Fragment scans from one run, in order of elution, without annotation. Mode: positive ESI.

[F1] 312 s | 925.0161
m/z	923.015	922.902	922.451	922.384	922.141	922.010	921.909	789.995	677.976	565.974
int	42	3	2	4	6	100	8	3	10	4

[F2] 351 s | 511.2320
m/z	511.232	498.977	416.183	414.178	347.173	230.083	111.045
int	100	5	5	15	5	8	8

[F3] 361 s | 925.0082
m/z	923.015	922.916	922.540	922.010	921.892	921.849	850.037	790.988	789.992	678.970	677.977	566.945	565.962	230.048
int	28	6	3	100	9	4	4	2	9	4	10	2	3	3

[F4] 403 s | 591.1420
m/z	591.139	589.141	557.112	495.098	494.085	492.096	355.158	230.078	176.016	111.041
int	100	93	6	8	18	9	5	10	8	12

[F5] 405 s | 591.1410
m/z	591.140	589.142	563.137	559.120	557.129	496.089	495.091	494.086	492.075	261.254	258.989	231.083	230.078	230.053	151.020	120.041	111.044	99.043
int	100	80	7	6	4	5	7	15	5	6	6	5	12	4	6	9	11	6

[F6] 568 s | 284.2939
m/z	284.293	109.082
int	100	5

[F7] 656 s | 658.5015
m/z	658.495	656.488	601.438	549.334	546.369	489.321	467.332	437.214	434.273	355.207	243.084	226.076	225.075	207.064	197.080	179.069	161.059	151.075
int	21	18	19	7	10	13	12	8	8	19	9	8	100	23	11	22	12	10

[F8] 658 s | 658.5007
m/z	658.501	656.482	601.444	549.338	546.374	489.319	468.337	467.337	356.213	355.208	243.083	226.076	225.074	207.064	197.080	179.070	161.060	133.065
int	29	14	21	13	18	28	9	23	9	24	12	11	100	26	9	18	21	9

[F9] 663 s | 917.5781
m/z	917.576	886.552	885.550	799.551	640.278	639.281	621.261	609.251	607.255	580.265	579.261	566.247	565.242	553.269	552.273	521.252	504.248	503.241
int	100	12	18	15	25	58	11	12	19	16	57	13	25	21	27	23	12	12

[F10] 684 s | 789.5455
m/z	789.547	787.596	786.578	786.008	731.523	729.528	678.420	677.426	676.472	674.462	617.399	297.089	280.095	279.087	252.090	235.097	207.102	189.090
int	100	21	22	7	10	19	12	7	7	16	21	20	11	17	7	16	12	8

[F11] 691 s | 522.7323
m/z	522.731	270.388
int	100	5

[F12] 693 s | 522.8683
m/z	522.868	520.824	520.548	506.804
int	100	2	2	2

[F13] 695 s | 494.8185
m/z	494.817	102.130
int	100	6

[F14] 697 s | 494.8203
m/z	494.820	312.481	295.329	270.419	270.380	256.402	242.410	242.369	228.351
int	100	7	8	9	7	14	8	6	5

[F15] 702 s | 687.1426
m/z	685.146	684.199	649.749	603.722	452.516	344.739	244.805	233.295	204.239	203.232
int	69	100	59	50	91	64	86	52	97	100

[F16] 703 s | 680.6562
m/z	677.587	666.625	665.630	664.630	663.624	608.550	607.549	553.482	552.475	551.470	497.400	496.397	495.395	441.320	440.322	439.317	384.242	383.240
int	5	3	7	43	100	4	17	4	23	33	10	26	69	3	8	32	3	12

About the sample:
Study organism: Alcyonacea
Acquired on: maXis 4G
Preparation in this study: Extracts analysed on a maXis 4G Q-TOF mass spectrometer.
Method: maXis 4G, LC-MS/MS
Project: SIO coral
Tags: coral
Repository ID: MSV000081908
